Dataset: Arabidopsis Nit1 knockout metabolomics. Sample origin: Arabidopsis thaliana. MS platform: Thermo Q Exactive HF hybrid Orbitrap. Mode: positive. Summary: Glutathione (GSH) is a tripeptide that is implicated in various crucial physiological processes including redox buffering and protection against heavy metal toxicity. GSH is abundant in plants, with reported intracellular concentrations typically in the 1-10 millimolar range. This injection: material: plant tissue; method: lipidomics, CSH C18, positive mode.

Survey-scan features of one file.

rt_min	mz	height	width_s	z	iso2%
4.46	867.5270	3.4e5	2	-	-
4.47	258.0979	5.2e5	7	-	-
4.47	214.0324	3.4e5	9	-	-
4.48	862.5724	2.8e6	3	1	19
4.48	531.4085	2.1e6	3	1	-
4.48	214.1019	1.1e6	9	-	-
4.48	791.4822	3.4e5	2	-	-
4.48	904.5675	3.3e5	7	-	-
4.49	630.5108	6.5e5	3	1	-
4.49	727.5127	5.2e5	5	-	-
4.49	585.4517	3.6e5	3	-	-
4.49	129.1024	3.4e5	11	-	-
4.49	516.4268	4.8e5	3	-	-
4.50	698.5006	2.0e6	3	1	-
4.50	304.2114	4.3e5	2	-	-
4.51	881.5228	3.5e6	3	1	28
4.51	191.1326	2.2e6	3	-	-
4.51	143.8732	2.0e6	3	-	-
4.51	191.1381	1.4e6	3	-	-
4.51	970.6484	1.2e6	3	1	-
4.51	143.8769	1.2e6	3	-	-
4.51	424.7940	1.1e6	3	2	-
4.51	903.4904	9.3e5	3	1	-
4.51	191.3834	9.3e5	3	-	-
4.51	788.5467	8.2e5	4	1	-
4.51	144.1241	6.8e5	3	-	-
4.51	906.6179	6.5e5	3	-	-
4.51	350.2547	6.3e5	14	-	-
4.51	729.5047	5.9e5	2	-	-
4.51	191.3888	5.9e5	3	-	-
4.51	186.8762	4.9e5	3	-	-
4.51	785.4703	4.7e5	4	-	-
4.51	626.5364	4.6e5	2	-	-
4.51	144.1275	4.6e5	4	-	-
4.51	467.2774	4.5e5	2	-	-
4.51	933.5766	4.0e5	2	-	-
4.51	848.6376	3.9e5	3	-	-
4.51	951.5835	3.4e5	4	-	-
4.51	868.5926	3.4e5	3	-	-
4.52	786.5057	2.7e6	4	1	-
4.52	591.4998	1.3e6	3	-	-
4.52	791.5553	1.2e6	2	-	-
4.52	834.6233	1.0e6	3	1	-
4.52	726.5059	1.0e6	5	-	-
4.52	599.5048	7.3e5	4	-	-
4.52	734.5808	3.8e5	2	-	-
4.52	397.3470	3.9e6	3	1	-
4.52	784.5566	1.6e6	3	1	-
4.52	861.5512	1.4e6	3	-	-
4.52	806.5774	1.0e6	3	1	-
4.52	909.5007	6.9e5	2	1	-
4.52	812.5814	6.6e5	3	-	-
4.52	417.2405	5.6e5	4	-	-
4.52	659.4338	4.9e5	2	2	-
4.52	359.3163	4.6e5	2	-	-
4.52	806.5341	3.8e5	5	1	-
4.53	601.5194	3.1e6	3	1	-
4.53	878.5777	2.4e6	3	1	-
4.53	476.4103	1.6e6	2	1	-
4.53	429.3733	6.0e5	3	-	-
4.53	646.4262	5.8e5	2	2	-
4.53	700.4934	4.6e5	2	-	-
4.53	459.3838	4.4e5	2	-	-
4.53	403.7709	4.4e5	3	-	-
4.53	445.3682	3.7e5	2	-	-
4.53	672.4415	3.5e5	3	-	-
4.53	796.5958	3.9e6	2	1	-
4.53	774.5648	1.3e6	2	1	-
4.53	233.1124	5.0e5	12	-	-
4.53	919.5599	3.3e5	4	-	-
4.54	216.0952	8.0e5	5	-	-
4.54	905.5798	3.7e5	2	-	-
4.56	309.2427	3.3e6	2	-	-
4.56	192.1371	2.6e6	2	-	-
4.56	563.4680	2.1e6	3	-	-
4.56	192.1425	1.6e6	2	-	-
4.56	311.2586	1.5e6	3	-	-
4.56	192.3879	1.4e6	2	-	-
4.56	938.5924	1.3e6	2	-	-
4.56	192.3932	6.9e5	2	-	-
4.56	189.6420	2.2e6	3	-	-
4.57	756.1835	2.9e6	3	2	-
4.57	756.9507	2.2e6	3	1	-
4.57	125.0000	9.1e5	6	-	-
4.58	304.2114	2.6e6	2	-	-
4.58	215.0881	7.2e5	3	-	-
4.60	233.1536	3.3e6	3	-	-
4.60	233.1608	2.1e6	3	-	-
4.60	336.2620	1.8e6	2	-	-
4.60	233.4047	1.7e6	3	-	-
4.61	573.4879	3.8e6	4	1	-
4.61	786.5304	2.2e6	4	1	-
4.61	782.1758	2.2e6	3	-	-
4.61	782.9877	1.4e6	4	-	-
4.63	304.2085	1.2e6	6	-	-
4.64	937.5871	3.6e6	3	1	-
4.64	570.5103	2.7e6	3	1	-
4.64	826.5958	2.1e6	3	-	-
4.64	782.7048	2.0e6	2	-	-
4.64	413.8019	1.7e6	2	2	-
4.64	750.5654	1.5e6	3	1	-
4.64	447.3475	1.4e6	2	-	-
4.65	199.1889	1.9e6	20	-	-
4.65	806.5317	1.1e6	2	-	-
4.65	339.2901	8.4e5	4	-	-
4.65	239.6581	3.6e5	3	-	-
4.66	198.6469	4.0e6	2	-	-
4.66	821.5894	3.2e6	3	-	-
4.66	198.8917	3.0e6	2	-	-
4.66	198.8976	2.2e6	2	-	-
4.66	777.5531	2.1e6	3	1	-
4.66	891.5648	1.8e6	4	1	-
4.66	781.5598	1.4e6	3	-	-
4.66	599.5022	1.1e6	2	-	-
4.66	350.2546	8.6e5	2	-	-
4.66	199.1429	7.3e5	2	-	-
4.66	137.3696	7.1e5	2	-	-
4.66	153.8721	7.0e5	2	-	-
4.66	137.3725	4.8e5	2	-	-
4.66	184.6294	3.6e5	2	-	-
4.67	815.5072	1.0e6	3	-	-
4.67	743.4849	1.5e6	2	-	-
4.67	864.6573	5.6e5	3	-	-
4.68	718.5391	3.2e6	3	1	-
4.68	601.5196	1.8e6	3	1	-
4.68	920.5613	9.1e5	3	-	-
4.68	778.5418	7.1e5	2	-	-
4.68	159.0112	6.7e5	4	-	-
4.68	179.1387	6.4e5	3	-	-
4.68	186.1355	4.2e5	3	-	-
4.68	179.1433	3.8e5	3	-	-
4.69	144.1749	4.3e5	4	-	-
4.69	141.0006	3.8e6	23	-	-
4.69	160.0230	6.0e5	3	-	-
4.69	773.5315	5.0e5	2	-	-
4.69	325.2209	4.6e5	1	-	-
4.69	301.1417	4.2e5	2	-	-
4.70	790.5601	1.6e6	3	1	-
4.70	726.5313	8.1e5	2	1	-
4.70	159.0306	7.8e5	4	-	-
4.70	393.2914	3.9e5	2	-	-
4.70	187.0577	3.5e5	4	-	-
4.71	736.4906	2.8e6	3	1	-
4.71	768.5774	1.8e6	2	1	-
4.71	681.4732	1.6e6	2	1	-
4.71	874.6410	1.3e6	2	1	-
4.71	919.5599	1.2e6	4	-	-
4.71	830.5686	3.6e5	4	-	-
4.71	478.3900	3.5e5	3	-	-
4.71	376.3426	3.4e5	2	-	-
4.72	236.0743	8.3e5	16	-	-
4.72	801.6120	5.1e5	3	-	-
4.73	573.4878	3.6e6	3	1	-
4.73	178.6287	3.5e6	3	-	-
4.73	178.8743	2.3e6	3	-	-
4.73	178.8794	1.4e6	3	-	-
4.73	202.1429	9.6e5	3	-	-
4.73	202.1487	5.8e5	4	-	-
4.73	179.1252	5.2e5	4	-	-
4.73	202.3938	5.0e5	3	-	-
4.73	951.5855	4.5e5	2	-	-
4.75	754.5386	3.0e6	4	1	-
4.75	185.1328	2.9e6	3	-	-
4.75	599.5029	2.1e6	5	1	-
4.75	185.3782	2.0e6	3	-	-
4.75	185.3835	1.2e6	3	-	-
4.75	643.5278	7.2e5	3	1	-
4.75	769.5580	5.6e5	4	-	-
4.75	886.6178	5.5e5	3	-	-
4.75	735.0131	4.0e5	3	-	-
4.76	706.5380	6.7e5	3	-	-
4.76	860.6037	6.4e5	3	-	-
4.76	827.6289	3.3e5	2	-	-
4.77	577.5182	3.8e6	4	1	9
4.77	854.5760	2.3e6	4	1	14
4.77	989.6182	1.8e6	3	1	23
4.77	837.5495	1.5e6	3	-	-
4.77	885.5527	6.2e5	5	1	-
4.77	233.1125	5.3e5	8	-	-
4.77	907.5594	4.7e5	2	-	-
4.77	769.4993	4.2e5	5	-	-
4.78	848.6273	5.2e5	2	-	-
4.78	641.5149	2.0e6	3	1	-
4.78	214.0804	1.6e6	7	-	-
4.78	704.5235	1.3e6	3	1	-
4.78	369.3524	5.2e5	3	-	-
4.78	228.1053	5.1e5	10	-	-
4.79	903.5645	2.4e6	3	1	21
4.79	236.1679	1.7e6	12	-	-
4.79	923.5170	1.4e6	3	1	38
4.79	760.5950	1.1e6	3	1	-
4.79	838.5555	8.6e5	4	1	-
4.79	799.5341	8.4e5	5	-	-
4.79	325.2210	7.7e5	10	-	-
4.79	937.5866	6.7e5	3	1	-
4.79	395.3675	6.7e5	3	-	-
4.79	841.5229	5.5e5	3	-	-
4.79	258.0980	5.0e5	10	-	-
4.79	963.6195	4.9e5	3	-	-
4.79	214.0744	4.7e5	7	-	-
